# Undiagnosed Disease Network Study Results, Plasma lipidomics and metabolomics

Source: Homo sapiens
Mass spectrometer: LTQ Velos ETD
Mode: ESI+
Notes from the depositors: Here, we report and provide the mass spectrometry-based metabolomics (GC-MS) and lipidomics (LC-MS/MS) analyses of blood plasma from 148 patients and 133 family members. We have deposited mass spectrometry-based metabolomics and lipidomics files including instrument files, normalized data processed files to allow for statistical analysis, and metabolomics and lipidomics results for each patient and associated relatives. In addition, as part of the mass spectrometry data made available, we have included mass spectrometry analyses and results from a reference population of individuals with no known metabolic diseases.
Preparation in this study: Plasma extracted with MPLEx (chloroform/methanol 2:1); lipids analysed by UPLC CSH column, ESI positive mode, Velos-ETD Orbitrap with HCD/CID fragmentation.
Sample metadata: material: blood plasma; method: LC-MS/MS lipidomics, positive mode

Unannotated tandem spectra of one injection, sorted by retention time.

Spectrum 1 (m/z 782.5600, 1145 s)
# Mass;abundance
722.6166;1000
723.6158;257
598.7047;169
184.0661;113
721.6673;81
599.5786;45
597.7243;20

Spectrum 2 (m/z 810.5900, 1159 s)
# Mass;abundance
184.0521;1000
750.5778;228
185.0498;167
749.6136;45
751.5925;28
626.5890;24

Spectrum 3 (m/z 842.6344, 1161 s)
# Mass;abundance
659.4998;1000
146.9815;395
184.0729;247
637.5159;170
783.4896;102
513.2426;35
317.7842;26
656.2261;24
518.1913;22
309.2345;22
304.3204;22
774.3777;21
466.4471;21
576.1450;20

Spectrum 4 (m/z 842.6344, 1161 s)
# Mass;abundance
783.6130;1000
784.6951;336
659.6738;114
782.9753;52
657.7853;25

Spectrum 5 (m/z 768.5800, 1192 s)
# Mass;abundance
184.0546;1000
185.0502;186
527.3706;85
709.5717;71
587.6694;67
526.3412;38
605.7592;26
265.2778;26
186.0493;25

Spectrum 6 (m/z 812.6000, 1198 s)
# Mass;abundance
184.0928;1000
185.0330;176
752.6202;109
753.6100;42
769.5551;38

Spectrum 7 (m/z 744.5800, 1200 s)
# Mass;abundance
184.0699;1000
185.0362;177
503.3512;57
502.3807;37
186.0569;33

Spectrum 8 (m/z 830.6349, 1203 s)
# Mass;abundance
184.0730;1000
647.5629;537
146.9812;172
647.4248;118
771.5588;97
185.0758;79
646.5676;50
278.9029;48
207.9901;44
607.4661;44
507.4498;44
298.9423;43
101.9925;43
613.1672;43
416.8273;42
164.8142;42
809.5066;41
142.9651;37

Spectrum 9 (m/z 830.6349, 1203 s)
# Mass;abundance
771.5890;1000
772.6714;316
647.5494;112
794.6931;57
770.6872;49
504.4708;42
812.6882;34
184.0407;32
790.7659;29
795.7538;25

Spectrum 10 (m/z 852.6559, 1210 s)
# Mass;abundance
794.6619;1000
793.6200;969
792.5377;255
490.4098;147
835.8231;135
833.6578;123
669.6365;105
820.5284;101
834.6573;94
735.7465;88
551.5238;86
832.6259;81
808.8541;75
816.6487;72
817.7041;65
571.4936;56
283.3156;50
465.3553;45
464.5325;44
823.0538;41
836.7974;41
806.2593;40
585.6017;37
749.5961;37
799.9045;36
741.7295;34
779.7862;34
393.3647;34
184.0944;31
702.1294;31
561.3666;29
809.7499;29
796.5533;28
595.6347;27
679.4258;27
479.3832;26

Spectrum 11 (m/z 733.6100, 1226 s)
# Mass;abundance
184.0940;1000
185.0952;330
715.7502;186
186.0980;110
714.7968;29

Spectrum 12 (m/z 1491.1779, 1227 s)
# Mass;abundance
943.6943;1000
760.6271;681
731.6539;503
774.6869;75
745.6428;33

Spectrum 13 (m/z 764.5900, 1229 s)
# Mass;abundance
184.0731;1000
185.0767;419
186.0774;412
187.0809;94
124.9996;43

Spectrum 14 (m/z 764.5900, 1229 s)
# Mass;abundance
184.0585;1000
185.0668;513
186.0676;492
187.0747;110
637.0744;80
623.9396;32
478.3467;29
735.6869;27
577.5731;23
504.4019;23

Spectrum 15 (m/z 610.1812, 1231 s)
# Mass;abundance
355.0695;1000
221.0842;292
285.0091;243
281.0507;172
299.0613;160
149.0447;148
400.9842;137
239.0946;112
415.0361;100
266.9988;79
418.9947;50
344.9760;38
147.0654;28
225.0429;25
167.0551;25
489.0547;24
326.9655;21

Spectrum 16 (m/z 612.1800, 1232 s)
# Mass;abundance
357.0671;1000
355.0692;824
356.0698;573
221.0839;379
149.0446;263
285.0088;244
281.0502;179
287.0060;172
402.9815;170
299.0608;156
239.0944;145
223.0804;145
283.0477;135
417.0334;133
301.0581;128
286.0088;119
222.0841;118
266.9986;92
401.9840;79
282.0509;78
300.0626;73
400.9826;70
268.9958;68
420.9925;55
415.0356;54
416.0375;51
147.0655;49
167.0550;48
151.0412;47
240.0953;46
241.0908;42
225.0426;38
346.9720;37
491.0515;36
267.9983;33
150.0436;28

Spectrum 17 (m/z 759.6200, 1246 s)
# Mass;abundance
184.0898;1000
185.0991;318
741.7564;261
186.1210;117

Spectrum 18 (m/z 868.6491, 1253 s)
# Mass;abundance
810.7662;1000
808.6443;599
502.3817;516
506.4932;242
809.6364;209
584.4156;160
504.3712;89
683.8120;46
464.4442;41
603.5922;29
588.4671;23
832.6595;22

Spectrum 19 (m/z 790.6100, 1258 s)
# Mass;abundance
184.0898;1000
185.0750;396
186.0665;308
187.0624;49

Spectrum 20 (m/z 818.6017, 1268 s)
# Mass;abundance
184.1010;1000
550.3639;171
759.6602;104
758.6491;74
508.5145;30
633.6635;22

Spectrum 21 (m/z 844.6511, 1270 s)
# Mass;abundance
786.7365;1000
785.7253;565
184.0720;540
659.7511;173
550.5576;147
661.6972;29
534.5310;27
784.8044;25
622.8654;21

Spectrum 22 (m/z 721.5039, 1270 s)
# Mass;abundance
184.0703;1000
597.6588;246
185.1456;170
663.6231;117
186.1004;114
703.7862;87
596.7089;83
479.4802;63
661.8471;51
704.6923;51
517.5452;46
513.7293;45
575.7334;40
524.5847;38
535.7418;34
507.5067;32
187.2205;31
587.6979;27
702.8253;27
712.6450;27
495.2798;26
591.5898;26
466.5467;23
465.2961;22
189.1760;22
335.2800;21
694.8590;20
469.4399;20

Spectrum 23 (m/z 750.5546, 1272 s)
# Mass;abundance
184.0729;1000
185.0766;216
146.9815;116
186.0773;91
626.5182;43
604.5359;34
124.9996;25
625.5178;24

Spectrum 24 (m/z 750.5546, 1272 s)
# Mass;abundance
184.1048;1000
625.6318;793
626.5917;551
185.0607;196
392.2633;93
390.2848;59
651.6033;57
364.3720;53
663.5373;52
732.6785;44
359.2310;35
603.6360;27
706.6447;23
186.1414;20

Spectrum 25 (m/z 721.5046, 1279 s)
# Mass;abundance
184.0728;1000
185.0765;275
186.0770;154
124.9995;22

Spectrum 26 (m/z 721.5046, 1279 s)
# Mass;abundance
184.0770;1000
185.0898;265
186.1690;171
480.5069;59
479.4157;55
597.7350;44
703.4638;35
481.4716;23
633.6366;21

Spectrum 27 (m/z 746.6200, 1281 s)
# Mass;abundance
184.0918;1000
605.6085;176
604.6182;116
185.0510;115
727.6827;64
728.7153;42
505.3965;24
603.5780;21

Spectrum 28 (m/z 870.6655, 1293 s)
# Mass;abundance
812.7457;1000
811.6779;159
490.5114;65
810.7675;48
852.8281;41
488.4101;31
751.7403;30
573.5913;26
862.3151;23
758.7034;22

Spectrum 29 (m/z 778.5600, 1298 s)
# Mass;abundance
393.3016;1000
392.3332;984
390.2831;894
760.6359;399
394.2869;355
386.2828;349
389.3229;313
759.6503;296
385.2844;228
387.2688;163
748.7994;82
653.6248;50
637.6568;27
294.3133;25
418.3794;25

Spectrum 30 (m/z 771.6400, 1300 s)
# Mass;abundance
184.0598;1000
753.6771;130
711.6036;130
630.5820;109
712.6019;40
629.6213;23
185.0860;22

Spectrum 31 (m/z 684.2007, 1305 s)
# Mass;abundance
341.0173;1000
359.0277;987
355.0694;790
221.0841;502
429.0879;477
149.0447;356
225.0426;356
285.0090;220
400.9840;191
239.0945;187
281.0505;182
299.0612;159
475.0022;85
266.9987;84
223.0633;79
207.0320;75
147.0654;64
418.9945;63
167.0551;57
415.0353;38
295.1028;35
489.0542;30
209.0109;23
324.9865;21

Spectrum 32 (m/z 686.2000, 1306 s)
# Mass;abundance
341.0171;1000
359.0275;973
343.0149;935
361.0254;927
221.0839;745
149.0446;689
355.0693;672
357.0671;601
342.0175;589
360.0279;582
225.0426;545
356.0700;433
431.0861;421
285.0090;320
239.0945;318
429.0876;235
281.0506;233
222.0847;216
402.9819;209
223.0789;204
299.0611;200
430.0886;188
287.0063;187
226.0428;164
283.0478;154
227.0387;150
286.0094;136
400.9832;135
401.9855;130
207.0320;115
301.0584;113
147.0652;111
167.0547;110
151.0412;107
266.9989;99
477.0039;96

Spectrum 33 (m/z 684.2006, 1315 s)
# Mass;abundance
359.0278;1000
341.0173;993
355.0694;688
221.0841;478
149.0447;372
225.0427;359
429.0880;337
285.0089;241
281.0503;185
239.0943;184
400.9842;183
299.0609;176
266.9984;96
223.0633;82
147.0656;72
266.2839;66
418.9922;64
475.0014;60
207.0319;59
167.0556;56
415.0356;49
324.9868;35
489.0561;32
342.9985;22
295.1016;21

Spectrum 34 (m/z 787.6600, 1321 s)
# Mass;abundance
184.0726;1000
184.9984;193
769.7388;153
768.7777;93
186.0210;65

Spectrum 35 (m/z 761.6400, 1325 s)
# Mass;abundance
184.0692;1000
185.0572;315
743.7318;187
186.0717;94
742.7395;48

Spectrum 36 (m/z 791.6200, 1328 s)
# Mass;abundance
184.0731;1000
185.0767;265
186.0775;147
124.9996;28

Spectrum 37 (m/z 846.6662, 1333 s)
# Mass;abundance
788.7617;1000
661.7589;205
787.7197;183
816.7676;48
531.7892;24
184.1220;23

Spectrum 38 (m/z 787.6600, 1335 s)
# Mass;abundance
184.0882;1000
185.1586;185
769.8583;145
769.0836;78
186.1420;75

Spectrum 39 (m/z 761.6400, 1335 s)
# Mass;abundance
184.0527;1000
185.0813;227
743.7416;142
186.1735;93
742.7814;43

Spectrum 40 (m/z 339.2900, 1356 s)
# Mass;abundance
265.3110;1000
247.2586;510
95.1238;259
135.1021;246
121.1195;224
81.0861;200
321.2885;198
109.1177;169
123.1095;132
111.0506;130
163.1485;107
151.1485;95
165.1747;84
177.2094;77
83.1061;76
137.1522;66
153.1764;66
322.3697;65
303.2793;59
279.1620;44
93.1114;39
195.2297;37
223.2211;35
304.3751;34
209.1956;34
293.2533;32
281.0778;29
283.1849;26
251.2164;24
263.3130;23
171.2022;22
